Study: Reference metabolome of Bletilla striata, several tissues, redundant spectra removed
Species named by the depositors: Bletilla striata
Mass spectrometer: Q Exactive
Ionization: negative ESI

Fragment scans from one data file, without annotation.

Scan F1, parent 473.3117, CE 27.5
strong (>30%): 279.2328
medium (5-30%): 59.0136 280.2360
weak (<5%): 61.9883 70.9162 79.9909 205.1606 255.2321 431.7174

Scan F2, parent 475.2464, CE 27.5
strong (>30%): 244.1760 277.2155 279.2326 288.2732 303.2631 399.2595 455.1488

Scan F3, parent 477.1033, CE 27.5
strong (>30%): 243.0294 271.0244 314.0430 477.1032
medium (5-30%): 242.0217 257.0456 270.0168 285.0399 299.0191 315.0496

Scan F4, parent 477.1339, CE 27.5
strong (>30%): 210.0320 237.0191 238.0267 253.0503 477.1346
medium (5-30%): 145.0293 169.0294 224.0474 226.0627 254.0534

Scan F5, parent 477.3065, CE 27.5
strong (>30%): 59.0138 255.2327
weak (<5%): 71.0138 101.0242 113.0245 256.2363 269.2485

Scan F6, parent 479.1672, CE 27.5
strong (>30%): 162.0560
medium (5-30%): 61.9883 118.0663
weak (<5%): 59.0138 71.0138 89.0245 136.0403 163.0593 299.1039

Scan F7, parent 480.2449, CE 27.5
strong (>30%): 61.9883
weak (<5%): 59.0138

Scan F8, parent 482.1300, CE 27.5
strong (>30%): 61.9883

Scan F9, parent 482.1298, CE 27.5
strong (>30%): 61.9883
medium (5-30%): 257.0817

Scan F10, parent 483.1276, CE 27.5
strong (>30%): 483.1237
medium (5-30%): 59.0137 61.9884 71.0137 112.9881 119.0505 145.0142 165.0560 179.0561 283.0804

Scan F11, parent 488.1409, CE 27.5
strong (>30%): 59.0138 61.9883 425.1454
medium (5-30%): 134.0373 135.0453 137.0247 179.0347
weak (<5%): 71.0138 315.0710 426.1474

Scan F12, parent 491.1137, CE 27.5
strong (>30%): 461.0641 491.1098
medium (5-30%): 390.0914 404.0696 405.0765 415.0605 433.0646 448.0898 459.0884 476.0759

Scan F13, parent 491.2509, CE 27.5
strong (>30%): 59.0138
medium (5-30%): 227.0347 228.0380 229.0396 255.0297 256.0333 257.0352 284.0324 285.0370 286.0388

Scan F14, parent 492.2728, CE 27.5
strong (>30%): 295.2276
medium (5-30%): 141.1286 249.2220 296.2311 492.2692
weak (<5%): 61.9882 78.9591 155.1442

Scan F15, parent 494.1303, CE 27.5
strong (>30%): 61.9883

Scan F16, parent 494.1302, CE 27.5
strong (>30%): 61.9883
medium (5-30%): 163.0399
weak (<5%): 119.0501

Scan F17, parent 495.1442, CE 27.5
strong (>30%): 213.0557 241.0504 480.1209 495.1447
medium (5-30%): 169.0658 239.0351 255.0658 465.0959 479.1125
weak (<5%): 185.0603

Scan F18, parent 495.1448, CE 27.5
strong (>30%): 495.1423
medium (5-30%): 375.1024 419.0921 421.1081 447.0819 449.1014 465.0957
weak (<5%): 448.1293 463.1111 463.1557

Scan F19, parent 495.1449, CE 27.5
strong (>30%): 495.1434
medium (5-30%): 419.0915 421.1078 437.0999 447.0878 449.1012 461.1023 465.0967
weak (<5%): 462.1093 463.1179

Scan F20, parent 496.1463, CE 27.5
strong (>30%): 61.9883
medium (5-30%): 59.0138
weak (<5%): 127.0767 171.0663

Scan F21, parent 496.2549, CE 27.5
strong (>30%): 61.9882
medium (5-30%): 481.1268
weak (<5%): 59.0137 71.0138 225.0541 226.0615 255.0661 451.1205 465.1325 482.1346

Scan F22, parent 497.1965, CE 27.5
strong (>30%): 482.1755 497.2001
medium (5-30%): 439.1563 450.1488 463.1573 464.1630 465.1748
weak (<5%): 357.1127 421.1410 467.1467

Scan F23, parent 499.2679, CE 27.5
strong (>30%): 271.2278
medium (5-30%): 78.9591 152.9959 225.2224 235.2068 245.0430 253.2171 263.2018 272.2316 499.2664

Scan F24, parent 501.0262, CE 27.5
strong (>30%): 59.0137 201.0254 217.0028 359.0144
medium (5-30%): 174.9923 360.0169
weak (<5%): 157.0354 343.0361

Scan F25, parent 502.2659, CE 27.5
strong (>30%): 61.9883

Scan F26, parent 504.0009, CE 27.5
strong (>30%): 61.9883 219.9775
medium (5-30%): 59.0138 174.9924 203.9998 217.0029 218.0063 360.0166 361.0136 361.9873

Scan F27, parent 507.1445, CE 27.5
strong (>30%): 477.0974 507.1444
medium (5-30%): 390.0900 405.0743 406.0836 434.0787 445.0705 449.1029 462.0740 492.1212

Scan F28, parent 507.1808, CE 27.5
strong (>30%): 279.2328 507.1814
medium (5-30%): 78.9590 152.9958 161.0243 434.1165 449.1394 475.1563 477.1338 492.1582

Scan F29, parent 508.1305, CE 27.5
strong (>30%): 61.9883

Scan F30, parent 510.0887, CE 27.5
strong (>30%): 61.9883
weak (<5%): 59.0137 119.0503 163.0397 284.0329 447.0926

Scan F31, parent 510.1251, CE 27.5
strong (>30%): 61.9883 179.0350
medium (5-30%): 135.0453 285.0768 447.1300
weak (<5%): 134.0372 180.0382 448.1320

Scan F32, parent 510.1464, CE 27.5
strong (>30%): 61.9883

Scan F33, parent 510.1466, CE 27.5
strong (>30%): 61.9883
weak (<5%): 69.1268

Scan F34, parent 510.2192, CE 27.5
strong (>30%): 61.9883
medium (5-30%): 243.1237
weak (<5%): 59.0138 183.1028 348.1893

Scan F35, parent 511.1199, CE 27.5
strong (>30%): 61.9883
medium (5-30%): 59.0138 286.0719
weak (<5%): 145.0298 271.0477

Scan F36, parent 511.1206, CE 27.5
strong (>30%): 61.9883
weak (<5%): 59.0138

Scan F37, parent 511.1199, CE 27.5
strong (>30%): 61.9883
medium (5-30%): 59.0138 286.0719
weak (<5%): 145.0298 271.0477

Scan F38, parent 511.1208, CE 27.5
strong (>30%): 61.9883
medium (5-30%): 59.0138 271.0486 286.0721 448.1252
weak (<5%): 73.0295 80.9651 243.1245 268.0612 285.0645

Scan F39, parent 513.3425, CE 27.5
strong (>30%): 59.0138
medium (5-30%): 61.9883 277.2188
weak (<5%): 62.9735 78.9590 170.0568 176.9493 253.0922 381.6844 397.3107

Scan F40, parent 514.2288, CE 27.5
strong (>30%): 61.9883

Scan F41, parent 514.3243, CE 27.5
strong (>30%): 61.9883

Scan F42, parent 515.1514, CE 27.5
strong (>30%): 61.9883
weak (<5%): 184.0618

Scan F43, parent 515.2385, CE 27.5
strong (>30%): 78.9590 152.9957
medium (5-30%): 96.9696 279.2327 433.2355
weak (<5%): 171.0062 253.0925

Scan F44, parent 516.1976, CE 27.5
strong (>30%): 61.9883 78.9590 152.9958
medium (5-30%): 96.9695 431.2198 516.1990
weak (<5%): 171.0069 237.9732 277.2165 278.2202

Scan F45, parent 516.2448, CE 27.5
strong (>30%): 61.9883

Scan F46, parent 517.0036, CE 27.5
strong (>30%): 59.0138 217.0028 374.9919
medium (5-30%): 174.9924 201.0254 359.0143
weak (<5%): 132.9824 218.0059 375.9951

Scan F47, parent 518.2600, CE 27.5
strong (>30%): 61.9883

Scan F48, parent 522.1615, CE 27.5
strong (>30%): 61.9883
medium (5-30%): 59.0137 205.1233

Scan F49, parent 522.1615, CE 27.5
strong (>30%): 61.9883
medium (5-30%): 59.0137 205.1233

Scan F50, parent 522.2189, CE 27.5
strong (>30%): 61.9883
weak (<5%): 59.0137

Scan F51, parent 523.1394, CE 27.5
strong (>30%): 161.0244 523.1390
medium (5-30%): 133.0295 135.0453 431.2437 449.2545 465.0973 491.1136 493.0854 508.1141

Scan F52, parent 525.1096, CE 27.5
strong (>30%): 67.0189 139.0037 182.9934
weak (<5%): 59.0136 68.9981 95.0136

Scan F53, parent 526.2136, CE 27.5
strong (>30%): 61.9883
weak (<5%): 69.2189

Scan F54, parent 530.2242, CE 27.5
strong (>30%): 61.9883

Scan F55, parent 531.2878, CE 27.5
strong (>30%): 188.0475 217.0868 277.2171
medium (5-30%): 61.9881 159.0451 173.0602 187.0397 189.0519
weak (<5%): 59.0138 189.0912

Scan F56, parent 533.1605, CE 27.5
strong (>30%): 78.9590 196.8947
medium (5-30%): 152.9958 178.8841 180.8998 533.1619
weak (<5%): 59.0138 179.8924 197.8947

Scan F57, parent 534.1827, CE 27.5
strong (>30%): 61.9883
medium (5-30%): 59.0138
weak (<5%): 71.0137

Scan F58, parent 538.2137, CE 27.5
strong (>30%): 61.9883
medium (5-30%): 59.0137 88.9881
weak (<5%): 71.0137 89.0243 101.0246 113.0246 119.0506

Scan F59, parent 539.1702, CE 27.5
strong (>30%): 539.1711
medium (5-30%): 211.0397 481.1278 494.1004 508.1156 509.1235 523.1396 524.1469
weak (<5%): 239.0347 253.0507

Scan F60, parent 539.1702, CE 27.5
strong (>30%): 539.1711
medium (5-30%): 211.0397 481.1278 494.1004 508.1156 509.1235 523.1396 524.1469
weak (<5%): 239.0347 253.0507

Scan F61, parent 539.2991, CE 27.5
strong (>30%): 61.9883 75.9534 78.9591 125.0971 150.0741 151.8083 154.1198 228.7968 295.2281
medium (5-30%): 104.0360

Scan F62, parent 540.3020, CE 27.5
strong (>30%): 61.9883
medium (5-30%): 80.9651
weak (<5%): 71.0138 79.9574 94.9812 164.9864 225.0064 455.2671

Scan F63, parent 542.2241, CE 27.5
strong (>30%): 61.9883
medium (5-30%): 59.0137 253.0928 289.1808 307.1914
weak (<5%): 71.0138 89.0243 101.0243 209.1181 245.1906

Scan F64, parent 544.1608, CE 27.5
strong (>30%): 59.0134 61.9881 74.0250 78.9590 152.9964 256.2354 481.1649 484.2794
medium (5-30%): 123.0450 300.8149

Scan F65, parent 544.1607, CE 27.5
strong (>30%): 61.9883 481.1659
medium (5-30%): 59.0137 78.9589 152.9956 213.0555 241.0499 458.7900 466.1386 482.1719

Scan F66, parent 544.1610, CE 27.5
strong (>30%): 61.9883
medium (5-30%): 59.0136 72.0236 209.1191 325.9400 357.3547 415.6843

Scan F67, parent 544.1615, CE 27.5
strong (>30%): 61.9883 249.1856
medium (5-30%): 59.0138 97.0132 113.0236 121.0300 121.9982 253.0928 481.1663 513.1866

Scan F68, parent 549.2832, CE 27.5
strong (>30%): 70.0999
medium (5-30%): 72.0350 87.0564 202.9423 215.2691 272.1597 326.2975 338.7147 448.5069

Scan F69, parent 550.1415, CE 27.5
strong (>30%): 61.9883

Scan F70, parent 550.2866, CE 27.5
strong (>30%): 61.9883

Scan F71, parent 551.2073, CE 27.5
strong (>30%): 149.0608 386.1157 401.1392
medium (5-30%): 343.0973 371.0916 385.1083 402.1433 551.2072
weak (<5%): 355.0972 387.1201

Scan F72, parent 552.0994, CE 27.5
strong (>30%): 61.9883 227.0347 255.0296 284.0322 489.1035
medium (5-30%): 59.0137 115.0034 256.0356 285.0392 490.1075

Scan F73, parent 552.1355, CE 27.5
strong (>30%): 61.9883 226.0633 241.0868
medium (5-30%): 242.0905
weak (<5%): 198.0685 227.0668

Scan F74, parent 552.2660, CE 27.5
strong (>30%): 61.9883

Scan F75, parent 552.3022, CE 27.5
strong (>30%): 61.9883

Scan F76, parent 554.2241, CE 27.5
strong (>30%): 61.9883

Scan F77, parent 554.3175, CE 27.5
strong (>30%): 61.9883
medium (5-30%): 80.9651 94.9807 225.0071
weak (<5%): 69.9220 71.0138 78.9859 79.9571 152.9862 164.9860

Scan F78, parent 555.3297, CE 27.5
strong (>30%): 54.1021 60.0491 61.2865 61.9882 99.7296 110.7498 129.8049 250.3582

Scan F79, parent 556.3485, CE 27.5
strong (>30%): 61.9882
medium (5-30%): 69.3212 69.3253 98.2072
weak (<5%): 72.1486 193.4226 205.2107 267.3772

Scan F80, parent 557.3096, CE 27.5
strong (>30%): 56.9707 59.0138 91.1026 94.0078 165.0794 261.3172 365.3870 482.4261 557.3058

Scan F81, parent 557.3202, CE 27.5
strong (>30%): 61.9883

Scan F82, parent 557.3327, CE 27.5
strong (>30%): 277.2169
medium (5-30%): 278.2204
weak (<5%): 59.0137 71.0139 78.9589 101.0243 152.9957 201.0763 241.2169 279.1079

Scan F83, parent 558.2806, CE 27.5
strong (>30%): 279.2327
medium (5-30%): 78.9590 152.9958 242.2206 476.2775 558.2763
weak (<5%): 140.0117 241.0113 241.2165 280.2362

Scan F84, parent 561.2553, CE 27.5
strong (>30%): 61.9883 279.2327
medium (5-30%): 78.9591 280.2355 476.2776 561.2554
weak (<5%): 59.0137 140.0113 214.0481 364.2095

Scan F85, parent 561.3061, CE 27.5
strong (>30%): 293.2121
medium (5-30%): 195.1389 294.2157
weak (<5%): 223.1337 275.2007

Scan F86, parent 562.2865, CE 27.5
strong (>30%): 61.9883
weak (<5%): 293.2123 294.2150

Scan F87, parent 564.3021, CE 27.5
strong (>30%): 61.9883

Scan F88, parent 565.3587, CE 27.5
strong (>30%): 269.2484
medium (5-30%): 59.0138 253.0926
weak (<5%): 61.9882 89.0244 101.0244 165.0557 255.2321 270.2515 483.2713

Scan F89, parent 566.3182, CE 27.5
strong (>30%): 61.9883

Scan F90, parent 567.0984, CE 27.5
strong (>30%): 88.9880 243.1024
medium (5-30%): 60.9930 61.9883 71.0138 227.0710 405.1562 477.1037
weak (<5%): 59.0137 161.0454

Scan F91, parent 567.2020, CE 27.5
strong (>30%): 165.0556 386.1155 401.1390
medium (5-30%): 343.0967 371.0921 385.1069 402.1434
weak (<5%): 93.0345 121.0657 355.0970

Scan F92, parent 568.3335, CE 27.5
strong (>30%): 61.9883

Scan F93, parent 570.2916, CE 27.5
strong (>30%): 61.9883
weak (<5%): 152.0114 178.9982 315.0508 507.2964

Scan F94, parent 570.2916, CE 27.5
strong (>30%): 61.9883
weak (<5%): 152.0114 178.9982 315.0508 507.2964

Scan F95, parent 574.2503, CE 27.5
strong (>30%): 61.9883
weak (<5%): 59.0138

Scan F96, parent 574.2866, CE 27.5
strong (>30%): 61.9883
weak (<5%): 59.0137 71.0137 89.0242 151.0610 277.2169 278.2209 291.2324 292.2364

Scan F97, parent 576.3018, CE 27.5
strong (>30%): 61.9883

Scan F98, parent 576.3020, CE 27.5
strong (>30%): 61.9883

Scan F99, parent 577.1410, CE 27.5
strong (>30%): 88.9881
medium (5-30%): 60.9931
weak (<5%): 89.0243 119.0501 163.0401

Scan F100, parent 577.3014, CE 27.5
strong (>30%): 309.2069
medium (5-30%): 291.1965 310.2104
weak (<5%): 165.1282 181.1233 211.1343 247.2069 273.1855

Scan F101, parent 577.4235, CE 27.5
strong (>30%): 277.2172 577.4246
medium (5-30%): 278.2203

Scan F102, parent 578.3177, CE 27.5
strong (>30%): 61.9883

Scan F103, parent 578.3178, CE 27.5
strong (>30%): 61.9883
medium (5-30%): 80.9651

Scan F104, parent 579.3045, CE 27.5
strong (>30%): 61.9883
weak (<5%): 277.2169

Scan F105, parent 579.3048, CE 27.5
strong (>30%): 61.9882

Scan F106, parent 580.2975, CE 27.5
strong (>30%): 61.9883
medium (5-30%): 59.0137

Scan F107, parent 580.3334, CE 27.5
strong (>30%): 61.9883
weak (<5%): 80.9652

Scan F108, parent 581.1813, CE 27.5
strong (>30%): 135.0452 179.0349
medium (5-30%): 134.0374 371.0922 386.1155 401.1390
weak (<5%): 180.0381 343.0972 581.1805

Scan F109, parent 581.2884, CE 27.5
strong (>30%): 82.9612 96.9601 581.2842
medium (5-30%): 78.9587 80.9650 123.0450 137.0967 255.2326 282.2549 394.2461

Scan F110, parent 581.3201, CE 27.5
strong (>30%): 61.9883
weak (<5%): 279.2328

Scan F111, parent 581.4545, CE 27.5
strong (>30%): 279.2328 581.4554
medium (5-30%): 61.9884 280.2359

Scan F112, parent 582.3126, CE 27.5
strong (>30%): 61.9883
weak (<5%): 69.1942

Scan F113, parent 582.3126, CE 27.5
strong (>30%): 61.9883
weak (<5%): 69.1942

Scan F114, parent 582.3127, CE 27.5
strong (>30%): 61.9883

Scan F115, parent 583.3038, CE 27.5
strong (>30%): 53.0103 61.9882 78.9590 168.8952 279.2336 343.4267 526.4537

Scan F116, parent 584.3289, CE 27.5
strong (>30%): 61.9883
weak (<5%): 59.0138 71.0138

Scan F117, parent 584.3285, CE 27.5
strong (>30%): 61.9883

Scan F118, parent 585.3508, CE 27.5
strong (>30%): 61.9883
medium (5-30%): 78.9590 152.9959 269.2484
weak (<5%): 59.0137 241.0118
